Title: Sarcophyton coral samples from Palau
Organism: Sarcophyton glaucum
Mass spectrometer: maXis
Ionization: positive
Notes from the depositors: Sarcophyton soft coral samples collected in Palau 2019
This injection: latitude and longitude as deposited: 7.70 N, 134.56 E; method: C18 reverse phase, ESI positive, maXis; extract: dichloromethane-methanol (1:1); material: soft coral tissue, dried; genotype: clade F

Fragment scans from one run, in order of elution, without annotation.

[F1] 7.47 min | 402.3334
108.0216 13
338.3327 100
339.3355 21

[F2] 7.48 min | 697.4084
353.2005 67
354.2038 16
367.1801 81
368.1836 20
697.4089 100

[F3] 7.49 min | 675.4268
151.0901 24
179.0875 100
203.1264 21
218.1503 17
299.1890 19
407.2155 19
625.3887 52
626.3915 26
643.3990 41
644.4023 18

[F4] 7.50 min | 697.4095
353.2005 72
354.2029 17
367.1801 90
368.1840 22
697.4094 100

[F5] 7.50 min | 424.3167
136.0514 8
150.0671 5
178.1004 3
206.1346 2
220.1508 3
360.3154 14
361.3171 4
409.2923 4
422.2990 4
424.3154 100

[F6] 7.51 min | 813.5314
184.0544 9
467.2724 5
527.2960 88
528.2983 29
529.3012 5
811.5071 4
813.5309 100

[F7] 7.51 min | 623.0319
393.9645 18
413.9702 10
415.9671 12
455.9837 14
475.9907 16
477.9857 29
540.0034 78
541.0070 9
558.0153 28
623.0320 100

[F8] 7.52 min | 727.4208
337.1685 7
351.1842 8
353.2003 13
397.1922 74
398.1955 16
399.2062 7
411.2078 11
412.2125 3
727.4207 100

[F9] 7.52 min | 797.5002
184.0550 82
185.0585 4
353.2001 16
465.2558 12
467.2731 100
468.2767 32
469.2798 6
795.4844 22
797.4992 61

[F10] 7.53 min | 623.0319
331.9451 8
393.9640 15
413.9701 9
415.9658 8
455.9831 14
475.9891 14
477.9857 26
540.0045 71
558.0154 22
623.0323 100

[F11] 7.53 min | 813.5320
184.0545 16
467.2738 5
527.2954 88
528.2994 33
529.3005 6
810.4895 7
811.5075 6
813.5317 100

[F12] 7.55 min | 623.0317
393.9643 17
413.9716 11
415.9661 11
455.9828 16
475.9901 17
477.9853 29
540.0042 74
558.0148 24
621.3915 9
623.0319 100

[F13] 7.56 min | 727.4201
184.0544 11
351.1850 51
352.1903 10
353.1980 18
361.2654 22
397.1938 89
398.1940 20
399.2064 18
669.4115 8
727.4213 100

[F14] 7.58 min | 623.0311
393.9639 15
413.9713 9
415.9672 10
455.9826 13
475.9895 17
477.9858 27
540.0040 78
558.0160 26
621.3914 8
623.0322 100

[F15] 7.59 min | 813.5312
184.0544 8
467.2740 4
527.2964 62
528.2996 21
529.3037 4
810.4945 3
811.5111 3
813.5313 100

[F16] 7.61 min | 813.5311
184.0553 9
467.2733 5
527.2960 62
528.3002 22
529.3038 6
811.5089 3
813.5320 100

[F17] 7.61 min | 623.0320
393.9630 15
413.9711 11
415.9669 10
455.9836 14
475.9908 17
477.9856 26
540.0040 78
541.0065 11
558.0153 23
623.0319 100

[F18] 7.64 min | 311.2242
107.0601 5
109.0766 6
159.0974 7
173.0868 7
182.0947 17
183.1022 9
193.0654 7
203.1312 7
237.0964 6
311.2247 100

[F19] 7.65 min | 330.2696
107.0589 62
119.0611 32
121.0767 40
123.0931 40
133.0776 33
135.0939 42
147.0948 51
159.0956 29
163.1276 35
330.2695 100

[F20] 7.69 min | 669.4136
337.1687 9
339.1841 36
340.1870 8
341.2015 5
351.1850 5
353.2002 100
354.2060 30
385.1953 6
667.3992 28
669.4130 89

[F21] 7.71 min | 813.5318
467.2728 5
527.2960 57
528.2997 20
529.3025 4
813.5314 100

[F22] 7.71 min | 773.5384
121.0760 10
135.0939 22
147.0952 12
175.0556 10
184.0549 100
185.0576 13
217.1786 11
421.2678 13
677.4921 9
771.5154 10

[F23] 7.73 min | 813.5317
184.0544 7
467.2744 6
509.2854 5
527.2955 94
528.2988 36
529.3043 8
811.5165 6
813.5314 100

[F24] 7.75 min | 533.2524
339.1834 17
500.2155 8
501.2184 4
505.2563 8
515.2411 89
516.2441 35
517.2451 8
531.3389 4
531.3962 4
533.2527 100

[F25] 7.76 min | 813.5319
184.0549 7
467.2778 5
509.2867 7
527.2964 100
528.2990 37
529.3041 8
811.5137 4
813.5312 87

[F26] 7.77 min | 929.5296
140.0460 1
184.0553 1
566.5527 2
653.3166 7
654.3182 3
679.3303 5
680.3403 2
767.4776 1
768.4816 1
929.5286 100

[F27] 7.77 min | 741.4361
184.0547 100
185.0577 5
353.2000 44
354.2034 11
411.2085 81
412.2117 23
741.4359 83

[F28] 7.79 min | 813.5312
184.0545 8
467.2734 5
509.2850 8
527.2955 100
528.2994 32
529.3011 7
795.5218 4
813.5315 74

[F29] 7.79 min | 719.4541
163.0906 43
184.0546 100
311.1896 13
325.2632 17
329.1985 16
361.2650 19
627.4031 16
716.4495 13
717.4398 13
719.4496 14

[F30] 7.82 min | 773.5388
109.0748 5
133.0776 5
135.0937 11
147.0945 6
184.0546 100
185.0576 13
389.2405 8
473.3002 8
677.4929 7
678.4972 5

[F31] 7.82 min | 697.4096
184.0537 2
339.1804 2
353.2014 14
354.2044 3
367.1801 21
368.1861 4
369.1901 3
639.4019 2
695.3992 2
697.4094 100

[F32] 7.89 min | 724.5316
184.0562 13
203.1637 19
269.2133 9
279.2554 12
353.1993 31
361.2647 100
362.2687 28
364.2531 26
367.1768 10
399.2082 94

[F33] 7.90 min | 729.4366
184.0546 7
339.1853 4
353.2005 22
354.2040 6
399.2077 68
400.2115 16
729.4360 100

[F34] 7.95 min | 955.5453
347.0874 1
355.1800 1
517.2715 1
625.4227 1
679.3315 10
680.3372 4
681.3356 1
793.4905 1
794.4922 1
955.5457 100

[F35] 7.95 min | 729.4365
175.0558 7
184.0549 28
339.1853 7
353.2002 31
354.2043 8
397.1943 5
399.2073 86
400.2125 19
727.4196 7
729.4367 100

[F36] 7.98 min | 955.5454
333.2357 1
347.0886 1
517.2735 1
625.4236 1
679.3323 12
680.3336 4
681.3369 1
793.4941 2
794.4929 1
955.5448 100

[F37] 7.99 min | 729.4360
184.0546 34
321.3045 11
339.1861 5
353.2003 16
354.2075 6
399.2086 41
400.2121 14
669.4132 5
727.4217 5
729.4359 100

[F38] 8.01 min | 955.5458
355.1815 1
541.3693 2
625.4183 1
653.3145 5
654.3180 2
679.3262 2
705.3475 3
706.3541 1
793.4913 1
955.5447 100

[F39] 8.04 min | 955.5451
184.0550 2
390.0283 3
541.3710 13
542.3716 4
625.4254 5
626.4274 3
653.3187 6
679.3343 2
793.4957 2
955.5445 100

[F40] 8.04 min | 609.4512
133.0782 8
135.0944 7
161.1112 8
173.1128 7
184.0533 7
307.2138 8
541.3701 100
542.3725 22
607.3946 9
609.4460 11

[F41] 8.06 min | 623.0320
339.1841 37
393.9633 20
413.9711 12
415.9665 12
455.9821 17
475.9896 19
477.9853 32
540.0043 84
558.0152 28
623.0320 100

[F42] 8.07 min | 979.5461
184.0519 5
625.4212 11
669.4137 5
677.3162 11
678.3185 3
705.3478 5
706.3520 5
975.6392 3
977.6301 4
979.5484 100

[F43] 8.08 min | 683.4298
337.1677 8
339.1849 6
353.2023 21
355.1777 6
369.1953 9
397.1922 100
398.1959 26
625.4231 10
681.4114 11
683.4285 89

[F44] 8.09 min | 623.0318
339.1837 38
393.9648 19
413.9713 12
415.9667 11
455.9836 16
475.9890 20
477.9854 31
540.0038 85
558.0150 25
623.0319 100

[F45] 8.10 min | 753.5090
184.0545 13
339.1851 10
361.2679 27
362.2693 7
465.2582 37
466.2646 15
467.2722 78
468.2765 38
751.4958 34
753.5097 100

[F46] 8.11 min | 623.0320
339.1844 19
393.9635 17
413.9707 11
415.9667 11
455.9844 19
475.9899 19
477.9853 30
540.0042 83
558.0146 26
623.0324 100

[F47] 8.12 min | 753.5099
184.0548 12
319.2129 14
361.2651 24
392.2865 9
465.2572 11
467.2726 100
468.2784 38
469.2836 13
751.4895 11
753.5092 95

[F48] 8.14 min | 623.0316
339.1835 28
393.9643 21
413.9723 13
415.9678 12
455.9838 18
475.9902 19
477.9847 31
540.0045 86
558.0157 28
623.0319 100

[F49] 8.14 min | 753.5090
184.0549 15
319.2166 11
361.2663 29
465.2576 18
466.2627 9
467.2728 100
468.2783 38
750.4814 14
751.4911 22
753.5086 93

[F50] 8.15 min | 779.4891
184.0553 24
196.0544 3
301.2033 3
353.1996 23
354.2022 6
449.2628 62
450.2654 22
451.2704 8
776.6536 3
779.4890 100

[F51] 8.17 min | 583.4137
119.0614 70
133.0778 52
143.0625 52
145.0784 76
157.0799 100
171.0972 57
173.1124 55
183.0978 54
199.1304 48
209.1155 62

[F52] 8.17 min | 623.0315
339.1846 11
393.9641 17
413.9724 11
415.9662 11
455.9837 15
475.9892 17
477.9860 31
540.0044 82
558.0145 27
623.0319 100

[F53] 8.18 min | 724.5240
175.0564 9
184.0558 9
279.2551 8
361.2655 61
362.2692 19
364.2527 27
367.1798 8
399.2070 9
539.5016 100
540.5054 39

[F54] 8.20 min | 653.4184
367.1805 100
368.1834 23
653.4183 29

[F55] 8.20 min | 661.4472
107.0593 40
147.0948 56
159.0957 40
199.1315 41
516.5114 47
534.4827 43
534.5217 50
551.3875 53
569.3978 100
601.4209 47

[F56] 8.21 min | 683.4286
337.1692 4
351.1845 6
353.2012 25
354.2068 5
397.1915 53
398.1959 10
399.2071 45
400.2138 10
681.4127 5
683.4294 100

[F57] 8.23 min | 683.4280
339.1839 15
351.1830 40
352.1895 17
353.2021 44
397.1924 57
398.1954 14
399.2081 85
400.2096 15
681.4191 26
683.4275 100

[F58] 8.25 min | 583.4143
119.0609 69
133.0784 49
145.0789 53
157.0800 100
171.0961 59
173.1132 62
183.0980 72
195.0990 52
199.1301 47
209.1158 66

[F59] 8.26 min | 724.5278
184.0536 45
266.2712 16
279.2583 16
361.2658 100
362.2692 33
364.2530 42
399.2083 16
539.4996 26
540.5069 18
685.4484 41

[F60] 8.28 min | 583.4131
119.0615 100
121.0778 66
131.0623 59
145.0784 79
159.0950 71
183.0976 94
185.1144 85
209.1145 78
221.1147 61
269.1642 80
